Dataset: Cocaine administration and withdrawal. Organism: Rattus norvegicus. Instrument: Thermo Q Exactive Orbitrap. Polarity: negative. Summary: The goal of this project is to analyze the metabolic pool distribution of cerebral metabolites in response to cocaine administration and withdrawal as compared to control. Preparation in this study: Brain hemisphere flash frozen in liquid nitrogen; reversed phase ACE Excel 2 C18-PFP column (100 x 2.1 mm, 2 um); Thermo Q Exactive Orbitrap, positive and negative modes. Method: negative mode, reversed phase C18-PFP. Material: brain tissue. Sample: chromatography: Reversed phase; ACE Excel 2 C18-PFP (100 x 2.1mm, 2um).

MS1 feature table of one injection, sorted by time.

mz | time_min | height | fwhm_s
233.0 | 0.56 | 6.9e4 | 2
133.0 | 0.59 | 3.5e5 | 2
440.8 | 0.59 | 7.4e4 | 3
195.0 | 0.59 | 7.0e5 | 2
96.9 | 0.59 | 6.9e5 | 2
144.9 | 0.59 | 6.1e5 | 2
171.0 | 0.59 | 6.0e5 | 2
268.9 | 0.59 | 4.7e5 | 2
292.9 | 0.59 | 3.2e5 | 2
366.8 | 0.59 | 2.9e5 | 2
117.0 | 0.59 | 2.6e5 | 2
259.1 | 0.59 | 2.2e5 | 3
147.1 | 0.59 | 1.7e5 | 3
356.9 | 0.59 | 1.6e5 | 2
343.0 | 0.59 | 1.2e5 | 2
115.0 | 0.59 | 1.2e5 | 3
454.7 | 0.59 | 9.0e4 | 2
472.0 | 0.59 | 8.7e4 | 2
430.9 | 0.59 | 8.1e4 | 2
390.7 | 0.59 | 7.9e4 | 2
243.0 | 0.59 | 5.4e4 | 2
464.6 | 0.59 | 5.4e4 | 2
300.1 | 0.60 | 3.1e5 | 2
397.9 | 0.60 | 2.3e5 | 2
101.0 | 0.60 | 2.3e5 | 2
174.1 | 0.60 | 1.3e5 | 2
495.7 | 0.60 | 1.2e5 | 2
188.1 | 0.61 | 1.2e5 | 2
672.7 | 0.61 | 5.9e4 | 1
238.0 | 0.61 | 1.9e5 | 2
421.0 | 0.61 | 8.5e4 | 2
561.9 | 0.61 | 8.2e4 | 2
280.1 | 0.61 | 7.2e4 | 2
518.9 | 0.61 | 7.2e4 | 2
333.1 | 0.62 | 1.7e6 | 2
146.0 | 0.62 | 1.1e6 | 2
140.0 | 0.62 | 5.3e5 | 2
258.1 | 0.62 | 2.3e5 | 2
469.8 | 0.62 | 2.2e5 | 2
463.9 | 0.62 | 1.5e5 | 2
